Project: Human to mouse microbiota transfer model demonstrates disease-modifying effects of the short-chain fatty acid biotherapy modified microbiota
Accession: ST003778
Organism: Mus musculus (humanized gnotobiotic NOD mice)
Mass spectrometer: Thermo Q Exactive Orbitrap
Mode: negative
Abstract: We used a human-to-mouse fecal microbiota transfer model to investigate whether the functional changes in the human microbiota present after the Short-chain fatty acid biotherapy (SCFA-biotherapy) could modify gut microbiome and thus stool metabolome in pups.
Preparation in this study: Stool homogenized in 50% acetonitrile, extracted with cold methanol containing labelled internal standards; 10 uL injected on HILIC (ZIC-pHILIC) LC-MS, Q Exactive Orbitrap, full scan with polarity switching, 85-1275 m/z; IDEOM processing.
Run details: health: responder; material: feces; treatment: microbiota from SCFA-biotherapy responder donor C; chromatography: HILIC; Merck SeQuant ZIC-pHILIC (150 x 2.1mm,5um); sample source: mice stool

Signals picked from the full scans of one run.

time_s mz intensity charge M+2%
185 493.335 2.5e7 1 -
185 552.463 4.7e6 1 -
185 566.478 3.1e6 - -
186 479.319 1.2e7 1 -
186 461.249 6.7e6 - -
186 653.510 3.5e6 - -
188 465.304 7.2e7 1 6
188 477.304 1.7e7 1 -
188 491.319 1.2e7 1 -
188 475.288 6.9e6 1 -
189 461.751 3.3e6 1 -
189 639.495 6.4e6 - -
191 509.328 4.7e6 1 -
192 507.314 8.7e6 - -
192 484.317 3.6e6 - -
192 463.289 3.2e6 - -
193 482.302 4.7e6 - -
193 339.326 4.0e6 1 -
194 365.342 4.1e6 - -
196 481.298 1.4e7 - -
197 309.280 3.1e7 1 -
197 493.293 1.3e7 - -
197 281.274 6.9e6 - -
198 329.249 5.3e7 - -
198 483.314 1.1e7 - -
198 311.296 9.5e6 - -
199 281.216 9.4e6 - -
199 295.264 6.8e6 - -
199 283.265 2.0e8 - -
199 307.264 1.6e7 - -
200 327.233 2.4e8 - -
200 305.249 5.2e7 - -
200 331.264 1.3e7 - -
200 279.191 8.1e6 - -
200 281.300 6.0e6 - -
200 494.297 4.4e6 - -
200 637.537 3.9e6 - -
200 325.184 3.5e6 - -
201 337.311 6.7e6 - -
201 495.308 5.4e6 - -
202 187.097 9.7e6 - -
203 303.233 1.3e8 - -
203 328.236 5.7e7 - -
203 284.268 3.9e7 1 -
203 330.252 1.6e7 - -
203 306.252 1.5e7 - -
203 509.287 1.4e7 1 -
203 563.502 1.3e7 1 -
203 538.491 4.4e6 - -
203 308.268 4.0e6 - -
203 507.274 3.5e6 - -
204 281.248 1.4e9 1 -
204 269.249 3.5e7 - -
204 279.258 1.2e7 - -
204 311.168 3.6e6 - -
205 559.472 1.9e7 1 -
205 562.490 1.2e7 - -
205 343.227 9.6e6 - -
206 301.217 6.2e7 - -
206 211.134 1.0e7 - -
206 453.261 5.9e6 - -
206 277.233 4.7e6 - -
207 304.236 3.2e7 - -
207 279.265 1.9e7 - -
207 281.281 1.2e7 - -
207 281.197 7.3e6 - -
207 583.472 4.3e6 - -
207 344.231 4.3e6 - -
207 92.065 3.3e6 - -
208 270.252 7.9e6 - -
208 467.276 7.5e6 - -
208 609.510 3.9e6 - -
209 279.233 2.3e9 1 -
209 255.233 1.0e9 1 -
209 277.217 2.5e8 1 -
209 561.488 2.6e7 - -
209 302.221 1.8e7 - -
209 535.472 1.5e7 1 -
209 537.487 1.2e7 - -
209 521.456 7.6e6 - -
209 327.253 5.5e6 - -
209 265.217 4.8e6 - -
209 497.457 4.5e6 - -
209 242.221 9.3e7 1 -
209 635.524 1.2e7 1 -
209 268.236 6.8e6 - -
209 309.222 6.4e6 - -
209 511.472 5.0e6 - -
210 227.201 1.2e8 - -
210 322.117 1.3e7 2 -
210 465.264 6.4e6 - -
210 557.456 6.1e6 - -
210 251.202 5.8e6 - -
212 241.217 5.4e8 - -
212 253.217 1.0e8 - -
212 295.228 3.1e7 1 -
212 267.233 2.8e7 - -
212 315.127 8.2e6 - -
212 302.599 4.5e6 - -
212 533.456 3.2e6 - -
213 633.508 1.2e7 - -
213 239.201 6.6e6 - -
213 483.272 5.9e6 - -
213 214.189 5.8e6 - -
213 275.202 5.6e6 - -
213 279.614 4.5e6 - -
214 299.259 9.4e7 1 -
214 228.205 2.0e7 - -
214 479.319 4.3e6 - -
215 297.243 5.8e7 1 -
215 257.239 1.9e7 - -
215 332.268 4.0e6 - -
216 279.176 1.1e7 - -
216 523.471 7.7e6 - -
217 213.186 2.5e7 - -
217 254.221 1.8e7 - -
217 293.212 1.5e7 1 -
217 279.182 1.5e7 - -
217 279.274 1.0e7 - -
217 634.511 5.0e6 - -
217 225.186 4.6e6 - -
217 308.268 4.1e6 - -
217 509.325 3.5e6 - -
218 309.207 6.9e6 - -
218 595.492 3.7e6 - -
218 568.302 3.0e6 - -
218 553.319 7.4e6 - -
218 272.231 3.4e6 - -
219 199.170 1.3e7 - -
219 469.256 7.4e6 - -
219 293.176 6.4e6 - -
219 281.274 5.8e6 - -
220 314.242 7.2e6 - -
220 226.112 4.8e6 - -
220 255.278 4.4e6 - -
220 255.197 3.2e6 - -
220 484.317 3.0e6 - -
221 271.228 1.7e7 - -
222 281.632 4.6e6 - -
222 486.224 4.2e6 - -
223 279.283 1.0e7 - -
223 281.207 4.1e6 - -
224 313.238 2.7e7 - -
224 524.299 9.1e6 - -
225 323.124 2.9e7 2 -
225 507.313 4.0e6 - -
228 496.268 6.9e6 - -
228 551.302 3.8e6 - -
228 315.254 2.6e7 1 -
228 281.130 1.2e7 - -
228 171.139 3.7e6 - -
228 599.320 2.9e6 - -
229 531.299 1.0e7 1 -
229 311.222 8.8e6 1 -
229 481.257 4.6e6 - -
229 322.243 4.4e6 - -
229 269.176 3.2e6 - -
231 412.179 4.5e6 - -
232 157.123 1.6e7 1 -
232 485.326 6.9e6 1 -
232 510.289 4.0e6 - -
233 580.325 3.4e6 - -
234 316.135 8.7e6 - -
234 582.340 3.7e6 - -
234 571.287 3.7e6 - -
235 281.308 3.7e6 - -
236 462.298 5.1e6 - -
237 498.289 6.7e6 1 -
237 566.286 3.2e6 - -
238 482.252 9.1e6 - -
238 255.133 3.9e6 - -
238 468.237 3.2e6 - -
239 297.113 5.9e6 - -
239 584.356 3.8e6 - -
239 475.288 3.5e6 - -
239 533.297 3.1e6 - -
241 565.283 8.1e6 - -
241 478.294 6.2e6 - -
241 395.164 4.0e6 - -
242 279.292 5.4e6 - -
242 197.118 3.8e6 - -
243 279.182 8.7e6 - -
243 281.197 5.8e6 - -
243 287.223 5.2e6 - -
244 453.282 1.4e7 - -
244 359.189 4.4e6 - -
245 480.309 3.3e6 - -
246 289.128 6.1e6 2 -
246 549.288 2.9e6 - -
247 556.326 1.0e7 - -
247 199.134 5.8e6 - -
247 279.284 7.6e6 - -
247 281.300 5.1e6 - -
247 279.173 4.6e6 - -
247 255.277 3.2e6 - -
248 331.248 6.7e6 - -
248 436.283 5.5e6 - -
248 355.285 3.5e6 - -
248 281.274 3.3e6 - -
248 275.149 2.9e6 - -
250 452.278 5.3e7 - -
251 282.138 5.1e7 2 -
251 476.278 5.3e6 - -
251 155.108 4.5e6 - -
252 422.267 3.6e6 - -
253 179.091 7.0e6 - -
255 439.266 1.5e7 - -
256 281.274 4.0e6 - -
256 479.320 3.1e6 - -
256 454.284 3.0e6 - -
257 403.270 5.0e6 - -
257 316.636 5.0e6 - -
257 281.196 4.7e6 - -
257 255.188 3.2e6 - -
257 183.102 3.2e6 - -
258 512.268 6.5e6 - -
258 581.278 3.3e6 - -
258 393.228 2.9e6 - -
258 375.184 2.9e6 - -
259 487.342 3.6e7 - -
259 290.136 2.7e7 - -
259 353.269 7.4e6 - -
259 279.182 7.3e6 - -
259 279.258 6.4e6 - -
259 279.274 5.5e6 - -
259 649.344 4.9e6 - -
259 281.290 3.2e6 - -
260 438.262 6.3e7 - -
260 339.156 2.5e7 - -
260 424.247 2.0e7 - -
260 557.329 3.5e6 - -
261 324.634 3.0e6 - -
264 562.491 3.0e6 - -
265 290.637 9.5e6 - -
265 474.366 6.7e6 - -
265 295.657 3.7e6 - -
265 425.250 4.9e6 - -
265 340.159 4.4e6 - -
265 410.228 4.2e6 - -
267 295.156 8.1e6 - -
268 488.346 1.2e7 - -
269 458.372 1.2e7 - -
269 324.131 7.2e6 - -
270 490.361 3.5e6 - -
272 457.368 3.4e7 - -
273 591.317 3.1e6 - -
274 473.363 2.0e7 - -
274 294.148 2.9e6 - -
275 514.284 1.5e8 1 9
275 489.357 8.8e6 - -
275 241.087 8.2e6 - -
275 391.286 4.6e6 - -
275 251.056 4.3e6 - -
275 471.347 4.1e6 - -
275 357.166 3.5e6 - -
275 405.264 1.5e7 1 -
275 503.337 5.3e6 - -
275 499.305 4.2e6 - -
275 143.108 3.2e6 - -
275 517.285 3.2e6 - -
275 373.259 3.0e6 - -
276 115.076 3.1e6 - -
277 289.111 3.5e6 - -
277 520.331 3.2e6 2 -
279 227.129 5.1e6 - -
279 411.238 4.4e6 1 -
280 249.149 1.5e7 2 -
280 530.279 9.2e6 - -
280 427.233 8.0e6 - -
280 409.222 7.7e6 - -
280 423.274 5.8e6 - -
280 491.286 4.9e6 - -
280 384.596 4.3e6 2 -
280 373.168 4.2e6 - -
280 187.089 4.1e6 - -
280 300.140 3.9e6 - -
280 458.275 3.7e6 - -
280 273.171 3.6e6 - -
280 288.619 3.6e6 - -
280 341.196 3.5e6 - -
280 317.640 3.2e6 - -
281 283.146 6.4e8 2 -
281 567.299 9.1e7 1 9
281 343.212 5.6e7 1 -
281 196.094 3.0e7 2 -
281 250.157 3.0e7 2 -
281 242.107 2.0e7 2 -
281 291.144 2.0e7 2 -
281 210.126 1.9e7 2 -
281 345.228 1.6e7 1 -
281 393.195 1.5e7 1 -
281 295.609 1.4e7 2 -
281 204.091 1.3e7 2 -
281 235.117 1.1e7 2 -
281 359.207 9.4e6 1 -
281 195.085 9.0e6 2 -
281 637.308 8.7e6 1 -
281 234.109 7.9e6 2 -
281 194.078 7.5e6 2 -
281 273.135 7.1e6 2 -
281 329.232 7.1e6 - -
281 257.147 6.0e6 2 -
281 409.191 5.8e6 1 -
281 540.255 5.8e6 1 -
281 421.259 5.5e6 - -
281 164.113 5.1e6 - -
281 391.179 5.0e6 1 -
281 327.217 4.6e6 - -
281 385.223 4.5e6 - -
281 186.081 4.4e6 - -
281 383.207 3.9e6 - -
281 347.244 3.7e6 - -
281 547.277 3.4e6 1 -
281 377.198 3.4e6 - -
281 157.087 3.1e6 - -
281 293.133 3.1e6 - -
281 263.130 3.0e6 2 -
281 403.232 3.0e6 - -
281 387.238 2.9e6 - -
281 407.175 2.9e6 - -
282 305.125 1.9e7 2 -
282 243.115 1.7e7 2 -
282 172.111 9.1e6 2 -
282 389.164 6.0e6 - -
282 203.084 4.2e6 - -
282 487.234 3.8e6 - -
290 253.108 2.9e7 1 -
291 407.280 1.8e8 1 4
291 255.124 9.6e6 1 -
291 248.093 6.9e6 1 -
292 343.212 5.8e7 1 -
292 171.103 3.2e7 - -
292 250.157 2.8e7 2 -
292 501.322 1.6e7 1 -
292 196.094 1.4e7 2 -
292 239.129 1.2e7 1 -
292 637.309 7.9e6 1 -
292 427.234 7.7e6 1 -
292 238.108 5.4e6 - -
292 273.171 4.4e6 - -
292 273.135 4.4e6 2 -
292 195.086 3.7e6 2 -
292 272.093 3.5e6 1 -
292 377.197 3.1e6 - -
293 296.617 1.4e8 2 -
293 345.229 1.6e7 1 -
293 295.609 1.5e7 2 -
293 359.207 1.2e7 1 -
293 540.256 9.6e6 1 -
293 423.275 9.6e6 1 -
293 172.111 8.1e6 2 -
293 194.078 7.8e6 2 -
293 203.129 6.4e6 - -
293 349.140 5.5e6 1 -
293 450.224 5.3e6 1 -
293 389.164 5.0e6 1 -
293 289.111 4.5e6 - -
293 224.609 4.2e6 - -
293 547.277 3.6e6 - -
293 341.197 3.0e6 - -
294 258.155 4.6e7 2 -
294 243.115 3.6e7 2 -
294 297.616 1.7e7 2 -
294 517.317 1.5e7 1 10
294 487.237 8.0e6 - -
294 423.177 3.7e6 - -
294 295.130 3.6e6 - -
294 261.135 2.9e6 - -
294 594.241 1.1e7 1 17
294 389.193 6.3e6 - -
295 361.223 9.8e6 1 -
295 115.076 3.7e6 - -
297 251.056 7.4e6 1 -
301 303.090 3.2e6 - -
304 236.056 4.6e6 1 -
307 285.171 2.1e7 1 -
314 323.077 3.1e6 - -
319 287.186 1.4e7 1 2
320 264.088 4.9e6 - -
321 227.129 8.1e6 - -
351 112.985 5.8e6 - -
357 271.061 1.9e7 1 -
357 239.056 3.2e6 - -
358 101.061 3.1e6 - -
361 269.067 1.4e7 1 -
362 269.046 1.3e7 - -
438 106.041 3.0e6 - -
451 271.061 1.3e7 - -
451 269.045 7.2e6 1 -
451 316.135 3.3e6 - -
451 514.325 3.2e6 1 -
452 323.124 7.6e6 2 -
453 179.035 5.6e6 - -
454 451.328 8.6e6 1 6
454 249.150 4.0e6 - -
454 114.936 3.1e6 - -
454 283.146 2.3e8 2 -
454 567.299 2.9e7 1 -
454 324.132 6.3e6 2 -
454 235.118 4.6e6 - -
